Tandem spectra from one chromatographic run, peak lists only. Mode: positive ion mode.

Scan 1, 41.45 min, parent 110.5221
| m/z | rel. int. |
|---|---|
| 88.0045 | 100 |
| 87.0044 | 48 |
| 77.9992 | 26 |
| 97.0097 | 17 |
| 78.9993 | 13 |
| 69.0452 | 3 |
| 99.0136 | 3 |
| 72.9376 | 3 |
| 83.0609 | 2 |
| 90.9481 | 2 |
| 79.0182 | 2 |
| 56.9654 | 2 |
| 96.0095 | 2 |
| 90.0081 | 2 |

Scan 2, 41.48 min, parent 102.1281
| m/z | rel. int. |
|---|---|
| 56.9654 | 100 |
| 79.0183 | 42 |
| 70.0131 | 32 |
| 102.1279 | 23 |
| 61.0079 | 10 |
| 88.0234 | 7 |
| 60.0813 | 5 |
| 84.0810 | 2 |
| 74.0605 | 2 |
| 57.0704 | 2 |
| 74.0969 | 2 |
| 58.0657 | 2 |
| 72.0812 | 2 |
| 85.0285 | 1 |

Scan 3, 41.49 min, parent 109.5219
| m/z | rel. int. |
|---|---|
| 87.0044 | 100 |
| 77.9992 | 53 |
| 69.0452 | 6 |
| 72.9377 | 4 |
| 96.0097 | 4 |
| 90.9481 | 3 |
| 86.0066 | 3 |
| 98.0138 | 2 |
| 74.9980 | 2 |
| 70.0810 | 2 |
| 82.0655 | 2 |
| 68.9938 | 1 |
| 92.0498 | 1 |
| 93.0452 | 1 |

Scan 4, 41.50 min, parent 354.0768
| m/z | rel. int. |
|---|---|
| 354.0762 | 100 |
| 132.9871 | 98 |
| 244.0785 | 36 |
| 104.9926 | 27 |
| 336.0656 | 25 |
| 62.9823 | 14 |
| 216.0240 | 14 |
| 146.0187 | 13 |
| 104.0086 | 10 |
| 226.0682 | 9 |
| 172.0339 | 7 |
| 144.0393 | 5 |
| 64.9781 | 4 |
| 72.0812 | 3 |

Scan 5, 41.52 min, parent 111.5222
| m/z | rel. int. |
|---|---|
| 88.0046 | 100 |
| 89.0023 | 57 |
| 97.0098 | 24 |
| 78.9994 | 13 |
| 98.0074 | 12 |
| 95.0242 | 11 |
| 79.9972 | 6 |
| 56.9654 | 5 |
| 69.0453 | 3 |
| 79.0184 | 3 |
| 83.0607 | 3 |
| 70.0657 | 3 |
| 60.0450 | 2 |
| 57.9354 | 2 |

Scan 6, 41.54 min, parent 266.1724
| m/z | rel. int. |
|---|---|
| 266.1723 | 100 |
| 56.9654 | 6 |
| 134.0323 | 4 |
| 196.9705 | 4 |
| 210.9712 | 3 |
| 64.9779 | 3 |
| 68.0042 | 3 |
| 97.0336 | 3 |
| 89.8605 | 3 |

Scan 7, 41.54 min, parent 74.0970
| m/z | rel. int. |
|---|---|
| 74.0969 | 100 |
| 56.0501 | 43 |
| 57.0341 | 16 |
| 57.0454 | 5 |
| 57.0706 | 1 |
| 70.0657 | 1 |

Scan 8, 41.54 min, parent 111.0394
| m/z | rel. int. |
|---|---|
| 88.0045 | 100 |
| 97.0097 | 20 |
| 78.9994 | 16 |
| 56.9655 | 3 |
| 83.0607 | 2 |
| 60.0450 | 2 |
| 98.9616 | 2 |

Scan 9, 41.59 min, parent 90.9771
| m/z | rel. int. |
|---|---|
| 73.0847 | 100 |
| 65.0392 | 11 |
| 50.9145 | 8 |
| 58.0613 | 8 |
| 71.9987 | 7 |

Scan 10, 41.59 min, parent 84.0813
| m/z | rel. int. |
|---|---|
| 84.0811 | 100 |
| 56.0501 | 26 |
| 67.0548 | 2 |
| 57.0535 | 2 |
| 55.0549 | 2 |
| 69.9736 | 1 |
| 82.0655 | 1 |

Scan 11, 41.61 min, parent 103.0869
| m/z | rel. int. |
|---|---|
| 59.0610 | 100 |
| 56.9655 | 49 |
| 79.0184 | 14 |
| 58.9614 | 10 |
| 70.0132 | 6 |
| 80.0162 | 5 |
| 86.0605 | 4 |
| 71.0112 | 4 |
| 58.0659 | 4 |
| 68.0121 | 4 |
| 60.0562 | 4 |
| 85.0764 | 4 |
| 60.0451 | 4 |
| 100.0248 | 3 |

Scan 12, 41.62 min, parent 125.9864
| m/z | rel. int. |
|---|---|
| 84.9601 | 100 |
| 102.9704 | 8 |
| 125.9862 | 6 |
| 84.0447 | 5 |
| 109.0762 | 3 |
| 108.0447 | 3 |
| 68.0500 | 3 |
| 109.0398 | 3 |
| 85.0764 | 3 |
| 59.0609 | 2 |
| 56.9654 | 2 |
| 80.0500 | 2 |
| 81.0451 | 2 |
| 56.0502 | 2 |

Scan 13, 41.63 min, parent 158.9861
| m/z | rel. int. |
|---|---|
| 117.9595 | 100 |
| 76.9334 | 52 |
| 90.9770 | 30 |
| 97.9916 | 25 |
| 58.9611 | 19 |
| 116.0020 | 16 |
| 94.9438 | 14 |
| 158.9859 | 12 |
| 135.9701 | 12 |
| 134.0122 | 6 |
| 136.0082 | 6 |
| 115.0465 | 5 |
| 106.0414 | 4 |
| 117.9974 | 4 |

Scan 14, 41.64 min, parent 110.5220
| m/z | rel. int. |
|---|---|
| 88.0045 | 100 |
| 87.0044 | 52 |
| 77.9992 | 26 |
| 97.0098 | 22 |
| 78.9993 | 12 |
| 69.0452 | 5 |
| 79.0182 | 3 |
| 72.9374 | 3 |
| 56.9654 | 2 |
| 83.0610 | 2 |
| 90.9481 | 2 |
| 99.0137 | 2 |
| 96.0096 | 2 |
| 57.9354 | 2 |

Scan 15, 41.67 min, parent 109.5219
| m/z | rel. int. |
|---|---|
| 87.0044 | 100 |
| 77.9992 | 49 |
| 69.0452 | 4 |
| 72.9374 | 4 |
| 96.0096 | 4 |
| 90.9480 | 3 |
| 68.9942 | 3 |
| 98.0139 | 2 |
| 86.0068 | 2 |
| 74.9980 | 2 |
| 82.0654 | 2 |
| 77.0016 | 2 |

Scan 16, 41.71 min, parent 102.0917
| m/z | rel. int. |
|---|---|
| 56.9654 | 100 |
| 79.0183 | 50 |
| 70.0131 | 45 |
| 102.0917 | 11 |
| 88.0235 | 9 |
| 61.0079 | 6 |
| 74.0969 | 5 |
| 58.0658 | 4 |
| 60.0814 | 4 |
| 72.0815 | 4 |
| 84.0812 | 2 |
| 60.0449 | 2 |
| 57.0705 | 2 |
| 85.0285 | 2 |

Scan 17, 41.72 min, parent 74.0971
| m/z | rel. int. |
|---|---|
| 74.0969 | 100 |
| 56.0502 | 44 |
| 57.0342 | 17 |
| 57.0454 | 5 |
| 57.0705 | 1 |
| 70.0656 | 1 |

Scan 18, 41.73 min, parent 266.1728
| m/z | rel. int. |
|---|---|
| 266.1728 | 100 |
| 243.0527 | 6 |
| 56.9653 | 4 |
| 243.0910 | 4 |
| 71.8888 | 3 |
| 71.8853 | 3 |
| 64.9782 | 3 |

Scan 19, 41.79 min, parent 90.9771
| m/z | rel. int. |
|---|---|
| 73.0847 | 100 |
| 70.9422 | 27 |
| 65.0394 | 7 |
| 56.9629 | 6 |

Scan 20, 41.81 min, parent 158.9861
| m/z | rel. int. |
|---|---|
| 117.9596 | 100 |
| 76.9334 | 53 |
| 90.9770 | 30 |
| 97.9916 | 27 |
| 58.9611 | 23 |
| 116.0020 | 20 |
| 94.9438 | 15 |
| 135.9700 | 13 |
| 158.9859 | 12 |
| 56.9654 | 7 |
| 136.0084 | 7 |
| 134.0124 | 6 |
| 117.9977 | 5 |
| 139.0179 | 5 |

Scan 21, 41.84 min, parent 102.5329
| m/z | rel. int. |
|---|---|
| 56.9654 | 100 |
| 79.0184 | 42 |
| 70.0131 | 36 |
| 59.0611 | 13 |
| 60.0813 | 9 |
| 88.0235 | 7 |
| 58.0657 | 3 |
| 61.0077 | 3 |
| 60.0448 | 2 |
| 74.0968 | 2 |
| 72.0810 | 2 |
| 67.0503 | 2 |
| 70.8996 | 2 |

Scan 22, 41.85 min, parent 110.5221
| m/z | rel. int. |
|---|---|
| 88.0046 | 100 |
| 87.0044 | 47 |
| 77.9992 | 25 |
| 97.0098 | 20 |
| 78.9994 | 14 |
| 69.0452 | 5 |
| 56.9654 | 3 |
| 72.9375 | 3 |
| 83.0608 | 3 |
| 79.0183 | 2 |
| 99.0138 | 2 |
| 90.9480 | 2 |
| 96.0094 | 2 |
| 57.9354 | 2 |

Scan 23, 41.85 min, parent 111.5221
| m/z | rel. int. |
|---|---|
| 88.0046 | 100 |
| 89.0023 | 53 |
| 97.0098 | 18 |
| 78.9994 | 14 |
| 98.0076 | 11 |
| 95.0242 | 9 |
| 79.9970 | 4 |
| 56.9653 | 3 |
| 69.0453 | 3 |
| 70.0656 | 3 |
| 57.9354 | 2 |
| 60.0451 | 2 |
| 83.0609 | 1 |
| 77.0132 | 1 |

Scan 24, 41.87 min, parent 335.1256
| m/z | rel. int. |
|---|---|
| 335.1229 | 100 |
| 62.9824 | 8 |
| 64.9779 | 8 |
| 266.8987 | 6 |
| 121.0286 | 5 |
| 213.9098 | 4 |
| 323.0648 | 4 |
| 276.9608 | 4 |
| 196.0308 | 4 |

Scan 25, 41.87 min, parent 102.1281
| m/z | rel. int. |
|---|---|
| 56.9654 | 100 |
| 79.0183 | 46 |
| 70.0131 | 43 |
| 102.1280 | 27 |
| 61.0079 | 9 |
| 88.0235 | 8 |
| 74.0969 | 6 |
| 72.0812 | 4 |
| 60.0814 | 2 |
| 58.0658 | 2 |
| 57.0706 | 2 |
| 60.0450 | 2 |
| 84.0811 | 2 |
| 87.0681 | 2 |

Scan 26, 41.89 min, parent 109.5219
| m/z | rel. int. |
|---|---|
| 87.0044 | 100 |
| 77.9992 | 53 |
| 69.0453 | 6 |
| 96.0096 | 5 |
| 72.9377 | 4 |
| 90.9478 | 3 |
| 86.0066 | 3 |
| 98.0140 | 2 |
| 82.0654 | 2 |
| 77.0014 | 2 |
| 68.9938 | 2 |
| 74.9981 | 1 |

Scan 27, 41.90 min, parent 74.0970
| m/z | rel. int. |
|---|---|
| 74.0969 | 100 |
| 56.0502 | 44 |
| 57.0341 | 17 |
| 57.0453 | 4 |
| 57.0705 | 1 |
| 70.0656 | 1 |

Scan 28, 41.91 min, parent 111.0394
| m/z | rel. int. |
|---|---|
| 88.0046 | 100 |
| 97.0098 | 21 |
| 78.9994 | 17 |
| 87.0043 | 3 |
| 56.9653 | 3 |
| 79.0183 | 2 |
| 83.0608 | 2 |
| 57.9353 | 2 |
| 60.0449 | 2 |
| 69.9941 | 2 |
| 70.0655 | 1 |

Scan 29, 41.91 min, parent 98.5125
| m/z | rel. int. |
|---|---|
| 56.9654 | 100 |
| 56.0501 | 20 |
| 70.0656 | 17 |
| 57.0453 | 16 |
| 81.0451 | 15 |
| 58.0294 | 10 |
| 82.0656 | 10 |
| 58.0657 | 8 |
| 71.0607 | 3 |
| 80.0499 | 3 |
| 81.0702 | 3 |
| 82.0292 | 3 |
| 54.0345 | 3 |
| 55.0549 | 3 |

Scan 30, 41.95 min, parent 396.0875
| m/z | rel. int. |
|---|---|
| 336.0656 | 100 |
| 396.0865 | 53 |
| 216.0240 | 39 |
| 104.9925 | 35 |
| 62.9823 | 17 |
| 132.9871 | 14 |
| 144.0390 | 13 |
| 104.0085 | 11 |
| 172.0343 | 8 |
| 286.0892 | 3 |
| 64.9780 | 3 |
| 290.0608 | 2 |
| 198.0501 | 2 |
| 314.0849 | 2 |

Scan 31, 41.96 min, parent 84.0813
| m/z | rel. int. |
|---|---|
| 84.0812 | 100 |
| 56.0502 | 23 |
| 67.0548 | 2 |
| 55.0549 | 2 |
| 57.0535 | 1 |

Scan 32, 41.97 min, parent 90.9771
| m/z | rel. int. |
|---|---|
| 73.0846 | 100 |
| 65.0391 | 17 |

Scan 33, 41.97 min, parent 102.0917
| m/z | rel. int. |
|---|---|
| 56.9654 | 100 |
| 79.0183 | 48 |
| 70.0131 | 38 |
| 102.0916 | 8 |
| 61.0079 | 8 |
| 88.0234 | 6 |
| 74.0968 | 4 |
| 60.0813 | 3 |
| 58.0656 | 3 |
| 72.0812 | 2 |
| 84.0811 | 2 |
| 60.0448 | 1 |
| 74.0607 | 1 |
| 85.0287 | 1 |

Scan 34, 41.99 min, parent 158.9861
| m/z | rel. int. |
|---|---|
| 117.9596 | 100 |
| 76.9334 | 57 |
| 90.9769 | 29 |
| 97.9915 | 24 |
| 58.9611 | 20 |
| 116.0020 | 17 |
| 94.9439 | 13 |
| 135.9700 | 12 |
| 158.9858 | 10 |
| 134.0122 | 6 |
| 136.0078 | 5 |
| 56.9654 | 5 |
| 115.0469 | 5 |
| 117.9969 | 4 |

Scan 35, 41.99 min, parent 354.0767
| m/z | rel. int. |
|---|---|
| 354.0764 | 100 |
| 132.9871 | 82 |
| 244.0783 | 33 |
| 104.9923 | 25 |
| 336.0656 | 22 |
| 216.0244 | 16 |
| 62.9824 | 15 |
| 226.0686 | 10 |
| 146.0189 | 9 |
| 104.0084 | 7 |
| 64.9778 | 5 |
| 172.0347 | 5 |
| 206.0401 | 2 |
| 143.0312 | 2 |

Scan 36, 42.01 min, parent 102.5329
| m/z | rel. int. |
|---|---|
| 56.9654 | 100 |
| 79.0183 | 37 |
| 70.0130 | 26 |
| 59.0610 | 9 |
| 60.0813 | 7 |
| 61.0078 | 4 |
| 72.0811 | 4 |
| 74.0965 | 3 |
| 88.0231 | 3 |
| 74.0606 | 2 |
| 58.0656 | 2 |

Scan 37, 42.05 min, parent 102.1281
| m/z | rel. int. |
|---|---|
| 56.9655 | 100 |
| 79.0183 | 52 |
| 70.0131 | 43 |
| 102.1280 | 21 |
| 61.0080 | 9 |
| 88.0234 | 9 |
| 74.0969 | 4 |
| 58.0658 | 4 |
| 72.0812 | 4 |
| 60.0450 | 3 |
| 60.0813 | 2 |
| 74.0605 | 1 |
| 87.0680 | 1 |

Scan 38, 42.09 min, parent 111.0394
| m/z | rel. int. |
|---|---|
| 88.0046 | 100 |
| 97.0098 | 22 |
| 78.9994 | 17 |
| 56.9655 | 4 |
| 79.0182 | 3 |
| 87.0043 | 2 |
| 60.0449 | 2 |
| 98.9614 | 2 |

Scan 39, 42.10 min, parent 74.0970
| m/z | rel. int. |
|---|---|
| 74.0969 | 100 |
| 56.0502 | 41 |
| 57.0342 | 17 |
| 57.0454 | 5 |
| 57.0706 | 1 |
| 70.0656 | 1 |

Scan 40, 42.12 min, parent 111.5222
| m/z | rel. int. |
|---|---|
| 88.0046 | 100 |
| 89.0023 | 61 |
| 97.0098 | 23 |
| 78.9994 | 13 |
| 95.0244 | 11 |
| 98.0076 | 11 |
| 79.9971 | 8 |
| 56.9655 | 5 |
| 69.0452 | 4 |
| 70.0657 | 3 |
| 79.0183 | 3 |
| 57.9354 | 3 |
| 83.0607 | 2 |
| 100.0145 | 2 |

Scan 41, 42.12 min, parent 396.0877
| m/z | rel. int. |
|---|---|
| 336.0655 | 100 |
| 396.0868 | 55 |
| 104.9926 | 35 |
| 216.0241 | 35 |
| 62.9823 | 24 |
| 132.9874 | 13 |
| 104.0084 | 13 |
| 144.0394 | 8 |
| 172.0347 | 7 |
| 286.0896 | 5 |
| 198.0497 | 2 |
| 268.0798 | 2 |
| 154.9696 | 2 |
| 314.0860 | 2 |

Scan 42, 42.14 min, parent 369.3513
| m/z | rel. int. |
|---|---|
| 369.3493 | 100 |
| 147.1166 | 49 |
| 161.1323 | 47 |
| 81.0702 | 45 |
| 95.0859 | 39 |
| 109.1011 | 39 |
| 93.0703 | 23 |
| 67.0547 | 21 |
| 133.1010 | 21 |
| 175.1480 | 19 |
| 105.0700 | 19 |
| 135.1170 | 19 |
| 121.1009 | 18 |
| 69.0703 | 18 |

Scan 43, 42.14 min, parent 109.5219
| m/z | rel. int. |
|---|---|
| 87.0044 | 100 |
| 77.9992 | 62 |
| 69.0453 | 5 |
| 72.9375 | 4 |
| 68.9938 | 3 |
| 96.0095 | 3 |
| 90.9479 | 3 |
| 86.0067 | 3 |
| 98.0138 | 2 |
| 82.0655 | 2 |
| 77.0015 | 2 |
| 74.9982 | 2 |
| 89.0088 | 1 |
| 92.0497 | 1 |

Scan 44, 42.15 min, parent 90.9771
| m/z | rel. int. |
|---|---|
| 73.0845 | 100 |
| 65.0391 | 10 |

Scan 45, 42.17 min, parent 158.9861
| m/z | rel. int. |
|---|---|
| 117.9596 | 100 |
| 76.9334 | 54 |
| 90.9769 | 34 |
| 97.9916 | 25 |
| 58.9611 | 20 |
| 116.0020 | 19 |
| 94.9439 | 15 |
| 135.9700 | 14 |
| 158.9860 | 11 |
| 134.0124 | 6 |
| 56.9655 | 6 |
| 136.0082 | 6 |
| 115.0468 | 5 |
| 117.9975 | 4 |

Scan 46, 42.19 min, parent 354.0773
| m/z | rel. int. |
|---|---|
| 354.0760 | 100 |
| 132.9871 | 81 |
| 244.0786 | 36 |
| 336.0648 | 21 |
| 104.9925 | 20 |
| 62.9824 | 17 |
| 216.0239 | 14 |
| 226.0692 | 11 |
| 104.0086 | 10 |
| 146.0185 | 9 |
| 172.0347 | 6 |
| 64.9781 | 2 |
| 144.0394 | 2 |
| 72.0813 | 2 |

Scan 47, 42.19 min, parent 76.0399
| m/z | rel. int. |
|---|---|
| 58.0658 | 100 |
| 76.0398 | 95 |
| 59.0372 | 89 |
| 58.0294 | 16 |
| 59.0736 | 2 |
| 71.6201 | 2 |
| 56.0503 | 2 |
| 58.2652 | 1 |
| 56.1463 | 1 |
| 54.2071 | 1 |

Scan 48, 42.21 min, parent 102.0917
| m/z | rel. int. |
|---|---|
| 56.9655 | 100 |
| 79.0183 | 47 |
| 70.0131 | 43 |
| 88.0235 | 10 |
| 61.0079 | 8 |
| 102.0917 | 8 |
| 60.0813 | 5 |
| 70.9402 | 3 |
| 74.0967 | 2 |
| 58.0657 | 2 |
| 85.0286 | 2 |
| 60.0448 | 1 |

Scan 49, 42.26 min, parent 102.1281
| m/z | rel. int. |
|---|---|
| 56.9655 | 100 |
| 79.0183 | 47 |
| 70.0131 | 43 |
| 102.1280 | 20 |
| 88.0236 | 11 |
| 61.0077 | 6 |
| 70.0381 | 5 |
| 58.0658 | 4 |
| 74.0968 | 4 |
| 60.0813 | 4 |
| 60.0450 | 2 |
| 85.0290 | 2 |
| 56.0500 | 2 |
| 72.0813 | 2 |

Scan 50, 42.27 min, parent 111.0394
| m/z | rel. int. |
|---|---|
| 88.0046 | 100 |
| 97.0098 | 22 |
| 78.9994 | 16 |
| 56.9653 | 3 |
| 87.0044 | 2 |
| 60.0449 | 2 |
| 79.0184 | 2 |
| 57.9355 | 2 |
| 83.0607 | 2 |

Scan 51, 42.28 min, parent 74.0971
| m/z | rel. int. |
|---|---|
| 74.0969 | 100 |
| 56.0502 | 45 |
| 57.0342 | 17 |
| 57.0454 | 4 |
| 57.0705 | 1 |
| 70.0656 | 1 |

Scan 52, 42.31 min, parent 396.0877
| m/z | rel. int. |
|---|---|
| 336.0656 | 100 |
| 396.0865 | 52 |
| 216.0239 | 42 |
| 104.9924 | 39 |
| 62.9824 | 22 |
| 132.9873 | 14 |
| 104.0084 | 13 |
| 144.0394 | 10 |
| 172.0343 | 8 |
| 286.0886 | 6 |
| 268.0782 | 3 |
| 71.0551 | 3 |
| 154.9691 | 3 |
| 198.0125 | 2 |

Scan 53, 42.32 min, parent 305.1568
| m/z | rel. int. |
|---|---|
| 305.1559 | 100 |
| 64.9780 | 14 |
| 113.0595 | 9 |
| 168.9359 | 8 |
| 236.9212 | 3 |
| 90.9767 | 3 |
| 114.0631 | 2 |
| 164.9188 | 2 |
| 56.9651 | 2 |

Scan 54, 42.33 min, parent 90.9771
| m/z | rel. int. |
|---|---|
| 73.0846 | 100 |
| 69.9714 | 34 |
| 65.0391 | 24 |
| 71.0691 | 6 |

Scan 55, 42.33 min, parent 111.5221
| m/z | rel. int. |
|---|---|
| 88.0046 | 100 |
| 89.0022 | 68 |
| 97.0098 | 22 |
| 98.0075 | 17 |
| 78.9994 | 15 |
| 95.0242 | 11 |
| 79.9970 | 10 |
| 56.9655 | 5 |
| 70.0657 | 5 |
| 69.0452 | 4 |
| 60.0449 | 4 |
| 100.0138 | 3 |
| 79.0183 | 3 |
| 57.9354 | 1 |

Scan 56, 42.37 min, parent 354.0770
| m/z | rel. int. |
|---|---|
| 354.0762 | 100 |
| 132.9871 | 74 |
| 244.0783 | 36 |
| 336.0658 | 23 |
| 104.9924 | 22 |
| 62.9823 | 15 |
| 216.0237 | 12 |
| 146.0187 | 10 |
| 226.0677 | 8 |
| 104.0084 | 7 |
| 172.0346 | 6 |
| 144.0396 | 3 |
| 64.9779 | 3 |
| 72.0812 | 2 |

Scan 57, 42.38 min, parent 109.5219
| m/z | rel. int. |
|---|---|
| 87.0044 | 100 |
| 77.9992 | 55 |
| 96.0096 | 4 |
| 72.9376 | 4 |
| 69.0454 | 4 |
| 90.9480 | 3 |
| 77.0015 | 3 |
| 86.0065 | 3 |
| 82.0655 | 2 |
| 65.9930 | 2 |

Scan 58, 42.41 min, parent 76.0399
| m/z | rel. int. |
|---|---|
| 58.0658 | 100 |
| 76.0398 | 89 |
| 59.0372 | 78 |
| 58.0293 | 13 |
| 56.0502 | 1 |
| 71.5852 | 1 |
| 59.0735 | 1 |

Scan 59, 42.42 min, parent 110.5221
| m/z | rel. int. |
|---|---|
| 88.0046 | 100 |
| 87.0044 | 50 |
| 77.9992 | 27 |
| 97.0098 | 22 |
| 78.9993 | 14 |
| 69.0453 | 5 |
| 56.9655 | 4 |
| 72.9375 | 3 |
| 79.0182 | 3 |
| 83.0608 | 3 |
| 90.9480 | 3 |
| 60.0451 | 2 |
| 96.0095 | 2 |
| 99.0136 | 2 |

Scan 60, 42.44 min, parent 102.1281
| m/z | rel. int. |
|---|---|
| 56.9654 | 100 |
| 79.0183 | 46 |
| 70.0131 | 43 |
| 102.1280 | 24 |
| 61.0078 | 8 |
| 88.0234 | 6 |
| 58.0657 | 5 |
| 74.0968 | 5 |
| 60.0451 | 4 |
| 60.0813 | 4 |
| 72.0813 | 2 |
| 56.0501 | 2 |
| 85.0286 | 2 |
| 74.0604 | 1 |

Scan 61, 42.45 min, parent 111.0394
| m/z | rel. int. |
|---|---|
| 88.0046 | 100 |
| 97.0098 | 20 |
| 78.9994 | 13 |
| 56.9655 | 3 |
| 79.0184 | 3 |
| 60.0450 | 2 |
| 87.0044 | 2 |
| 98.9616 | 2 |
| 69.9942 | 2 |
| 83.0607 | 2 |
| 57.9354 | 2 |

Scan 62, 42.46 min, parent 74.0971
| m/z | rel. int. |
|---|---|
| 74.0969 | 100 |
| 56.0501 | 42 |
| 57.0342 | 17 |
| 57.0454 | 5 |
| 57.0705 | 2 |
| 70.0657 | 1 |

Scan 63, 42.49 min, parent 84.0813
| m/z | rel. int. |
|---|---|
| 84.0812 | 100 |
| 56.0502 | 24 |
| 55.0550 | 2 |
| 67.0547 | 2 |
| 57.0535 | 1 |
| 69.8827 | 1 |

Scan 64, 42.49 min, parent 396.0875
| m/z | rel. int. |
|---|---|
| 336.0655 | 100 |
| 396.0863 | 62 |
| 104.9926 | 45 |
| 216.0239 | 39 |
| 62.9824 | 25 |
| 132.9870 | 17 |
| 104.0086 | 15 |
| 144.0398 | 11 |
| 172.0342 | 7 |
| 64.9782 | 5 |
| 286.0897 | 5 |
| 314.0820 | 4 |
| 256.0161 | 3 |
| 88.9975 | 2 |

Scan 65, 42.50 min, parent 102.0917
| m/z | rel. int. |
|---|---|
| 56.9655 | 100 |
| 79.0183 | 46 |
| 70.0131 | 42 |
| 102.0914 | 9 |
| 61.0078 | 8 |
| 88.0235 | 6 |
| 74.0968 | 5 |
| 60.0813 | 4 |
| 71.0551 | 3 |
| 60.0449 | 3 |
| 58.0657 | 2 |
| 72.0811 | 2 |
| 87.0681 | 1 |
| 85.0290 | 1 |

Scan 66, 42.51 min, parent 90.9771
| m/z | rel. int. |
|---|---|
| 73.0846 | 100 |
| 65.0391 | 22 |
| 50.0129 | 10 |

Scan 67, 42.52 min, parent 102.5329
| m/z | rel. int. |
|---|---|
| 56.9654 | 100 |
| 79.0184 | 37 |
| 70.0131 | 32 |
| 59.0609 | 11 |
| 61.0079 | 9 |
| 88.0235 | 5 |
| 60.0814 | 4 |
| 74.0968 | 4 |

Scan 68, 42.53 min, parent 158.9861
| m/z | rel. int. |
|---|---|
| 117.9595 | 100 |
| 76.9334 | 53 |
| 90.9769 | 30 |
| 97.9915 | 26 |
| 58.9611 | 22 |
| 116.0020 | 16 |
| 94.9438 | 14 |
| 135.9701 | 13 |
| 158.9859 | 11 |
| 115.0469 | 6 |
| 56.9654 | 6 |
| 136.0081 | 6 |
| 134.0123 | 6 |
| 117.9974 | 5 |

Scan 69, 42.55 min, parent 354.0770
| m/z | rel. int. |
|---|---|
| 354.0764 | 100 |
| 132.9871 | 91 |
| 244.0787 | 36 |
| 104.9925 | 25 |
| 336.0648 | 22 |
| 62.9823 | 17 |
| 216.0241 | 15 |
| 146.0186 | 14 |
| 104.0085 | 8 |
| 172.0343 | 7 |
| 226.0689 | 7 |
| 64.9780 | 3 |
| 72.0814 | 3 |
| 88.9978 | 2 |

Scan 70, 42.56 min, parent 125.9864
| m/z | rel. int. |
|---|---|
| 84.9601 | 100 |
| 125.9862 | 8 |
| 102.9706 | 7 |
| 109.0763 | 6 |
| 84.0447 | 4 |
| 85.0763 | 4 |
| 68.0501 | 3 |
| 109.0398 | 3 |
| 59.0609 | 3 |
| 108.0446 | 3 |
| 84.0812 | 2 |
| 56.0500 | 2 |
| 84.0560 | 2 |
| 70.0655 | 2 |

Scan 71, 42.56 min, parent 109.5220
| m/z | rel. int. |
|---|---|
| 87.0044 | 100 |
| 77.9992 | 56 |
| 69.0453 | 5 |
| 96.0096 | 5 |
| 72.9375 | 4 |
| 86.0067 | 3 |
| 90.9480 | 3 |
| 82.0655 | 2 |
| 98.0137 | 2 |
| 68.9940 | 2 |
| 77.0015 | 1 |

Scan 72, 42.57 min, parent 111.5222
| m/z | rel. int. |
|---|---|
| 88.0046 | 100 |
| 89.0023 | 58 |
| 97.0098 | 18 |
| 78.9993 | 13 |
| 98.0075 | 11 |
| 95.0243 | 8 |
| 79.9970 | 7 |
| 70.0655 | 4 |
| 69.0453 | 4 |
| 56.9654 | 3 |
| 57.9355 | 3 |
| 79.0183 | 3 |
| 68.0081 | 3 |
| 60.0450 | 2 |

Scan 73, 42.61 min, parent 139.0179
| m/z | rel. int. |
|---|---|
| 56.9654 | 100 |
| 97.9914 | 19 |
| 121.0396 | 15 |
| 121.0759 | 11 |
| 97.0768 | 3 |
| 116.0018 | 3 |
| 112.0693 | 2 |

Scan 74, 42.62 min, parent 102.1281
| m/z | rel. int. |
|---|---|
| 56.9654 | 100 |
| 79.0183 | 44 |
| 70.0131 | 44 |
| 102.1279 | 21 |
| 88.0234 | 10 |
| 61.0079 | 7 |
| 60.0813 | 4 |
| 74.0968 | 3 |
| 84.0809 | 2 |
| 60.0449 | 1 |
| 74.0604 | 1 |
| 58.0657 | 1 |
| 87.0681 | 1 |
| 72.0812 | 1 |

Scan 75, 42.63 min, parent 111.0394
| m/z | rel. int. |
|---|---|
| 88.0046 | 100 |
| 97.0098 | 20 |
| 78.9994 | 17 |
| 56.9655 | 4 |
| 79.0184 | 3 |
| 83.0607 | 2 |
| 60.0450 | 2 |
| 70.0657 | 1 |

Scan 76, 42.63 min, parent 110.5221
| m/z | rel. int. |
|---|---|
| 88.0046 | 100 |
| 87.0044 | 52 |
| 77.9992 | 30 |
| 97.0098 | 19 |
| 78.9994 | 13 |
| 69.0452 | 4 |
| 72.9375 | 3 |
| 56.9654 | 3 |
| 90.9480 | 2 |
| 79.0181 | 2 |
| 60.0451 | 2 |
| 99.0141 | 2 |
| 83.0608 | 2 |
| 57.9354 | 2 |

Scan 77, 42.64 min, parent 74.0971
| m/z | rel. int. |
|---|---|
| 74.0969 | 100 |
| 56.0502 | 41 |
| 57.0342 | 17 |
| 57.0454 | 5 |
| 57.0705 | 1 |
| 70.0657 | 1 |

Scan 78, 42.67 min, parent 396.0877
| m/z | rel. int. |
|---|---|
| 336.0656 | 100 |
| 396.0864 | 54 |
| 104.9925 | 38 |
| 216.0240 | 36 |
| 62.9823 | 16 |
| 104.0086 | 12 |
| 132.9869 | 12 |
| 144.0392 | 10 |
| 172.0339 | 9 |
| 286.0880 | 5 |
| 268.0797 | 2 |
| 64.9780 | 2 |
| 146.0184 | 2 |
| 256.0149 | 2 |

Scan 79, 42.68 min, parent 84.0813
| m/z | rel. int. |
|---|---|
| 84.0812 | 100 |
| 56.0502 | 24 |
| 67.0548 | 2 |
| 55.0549 | 1 |
| 57.0535 | 1 |
| 82.0656 | 1 |

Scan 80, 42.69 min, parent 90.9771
| m/z | rel. int. |
|---|---|
| 73.0845 | 100 |
| 65.0390 | 9 |
| 73.0393 | 7 |

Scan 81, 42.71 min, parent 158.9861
| m/z | rel. int. |
|---|---|
| 117.9595 | 100 |
| 76.9334 | 58 |
| 90.9769 | 33 |
| 97.9915 | 25 |
| 116.0020 | 21 |
| 58.9611 | 19 |
| 94.9439 | 13 |
| 158.9859 | 13 |
| 135.9700 | 13 |
| 115.0467 | 7 |
| 134.0125 | 7 |
| 136.0080 | 6 |
| 56.9654 | 6 |
| 117.9977 | 6 |

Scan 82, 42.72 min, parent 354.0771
| m/z | rel. int. |
|---|---|
| 354.0763 | 100 |
| 132.9871 | 99 |
| 244.0786 | 34 |
| 336.0653 | 23 |
| 104.9925 | 20 |
| 62.9823 | 17 |
| 216.0230 | 15 |
| 146.0189 | 11 |
| 226.0685 | 8 |
| 172.0342 | 8 |
| 104.0083 | 7 |
| 144.0396 | 6 |
| 72.0811 | 5 |
| 64.9779 | 3 |

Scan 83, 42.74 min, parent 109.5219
| m/z | rel. int. |
|---|---|
| 87.0044 | 100 |
| 77.9992 | 55 |
| 69.0452 | 7 |
| 96.0096 | 6 |
| 72.9376 | 5 |
| 86.0068 | 4 |
| 90.9479 | 3 |
| 82.0655 | 2 |
| 77.0015 | 2 |
| 68.9938 | 2 |
| 98.0137 | 2 |
| 68.0500 | 2 |
| 93.0449 | 1 |
| 70.9625 | 1 |

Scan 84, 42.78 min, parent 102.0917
| m/z | rel. int. |
|---|---|
| 56.9654 | 100 |
| 79.0183 | 40 |
| 70.0131 | 38 |
| 88.0236 | 9 |
| 61.0079 | 8 |
| 102.0915 | 8 |
| 74.0604 | 4 |
| 60.0813 | 3 |
| 58.0656 | 2 |
| 60.0449 | 2 |
| 74.0968 | 2 |
| 84.0811 | 1 |
| 85.0286 | 1 |
| 97.9916 | 1 |

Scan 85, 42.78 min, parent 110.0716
| m/z | rel. int. |
|---|---|
| 87.0044 | 100 |
| 77.9992 | 53 |
| 110.0714 | 35 |
| 69.0452 | 7 |
| 96.0096 | 5 |
| 72.9376 | 4 |
| 90.9478 | 3 |
| 68.9940 | 2 |
| 92.0495 | 1 |
| 68.0500 | 1 |

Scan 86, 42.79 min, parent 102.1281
| m/z | rel. int. |
|---|---|
| 56.9655 | 100 |
| 79.0183 | 44 |
| 70.0131 | 41 |
| 102.1279 | 24 |
| 88.0234 | 6 |
| 61.0078 | 5 |
| 58.0657 | 4 |
| 72.0813 | 2 |
| 60.0814 | 2 |
| 84.0811 | 2 |
| 85.0288 | 1 |
| 57.0454 | 1 |
| 60.0449 | 1 |
| 74.0968 | 1 |

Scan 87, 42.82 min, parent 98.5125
| m/z | rel. int. |
|---|---|
| 56.9655 | 100 |
| 56.0502 | 20 |
| 81.0451 | 18 |
| 70.0657 | 17 |
| 57.0454 | 15 |
| 82.0656 | 13 |
| 71.0609 | 8 |
| 58.0657 | 8 |
| 58.0293 | 7 |
| 55.0551 | 6 |
| 54.0345 | 4 |
| 81.0704 | 3 |
| 82.0292 | 3 |
| 80.0499 | 3 |

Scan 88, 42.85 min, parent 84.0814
| m/z | rel. int. |
|---|---|
| 84.0812 | 100 |
| 56.0502 | 23 |
| 67.0548 | 2 |
| 55.0549 | 2 |
| 57.0535 | 1 |
| 82.0657 | 1 |
| 69.0579 | 1 |

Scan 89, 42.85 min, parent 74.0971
| m/z | rel. int. |
|---|---|
| 74.0969 | 100 |
| 56.0502 | 44 |
| 57.0342 | 16 |
| 57.0454 | 4 |
| 57.0705 | 2 |
| 70.0657 | 1 |

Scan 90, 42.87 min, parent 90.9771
| m/z | rel. int. |
|---|---|
| 73.0846 | 100 |
| 65.0390 | 13 |
| 62.0610 | 7 |

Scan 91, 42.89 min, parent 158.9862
| m/z | rel. int. |
|---|---|
| 117.9596 | 100 |
| 76.9334 | 58 |
| 90.9770 | 34 |
| 97.9916 | 30 |
| 116.0020 | 22 |
| 58.9611 | 18 |
| 135.9701 | 14 |
| 94.9439 | 13 |
| 158.9859 | 13 |
| 134.0121 | 7 |
| 136.0082 | 7 |
| 115.0468 | 6 |
| 69.8810 | 5 |
| 56.9654 | 4 |

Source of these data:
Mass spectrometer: Q Exactive Plus
Method: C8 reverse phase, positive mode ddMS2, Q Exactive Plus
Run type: blank
Study: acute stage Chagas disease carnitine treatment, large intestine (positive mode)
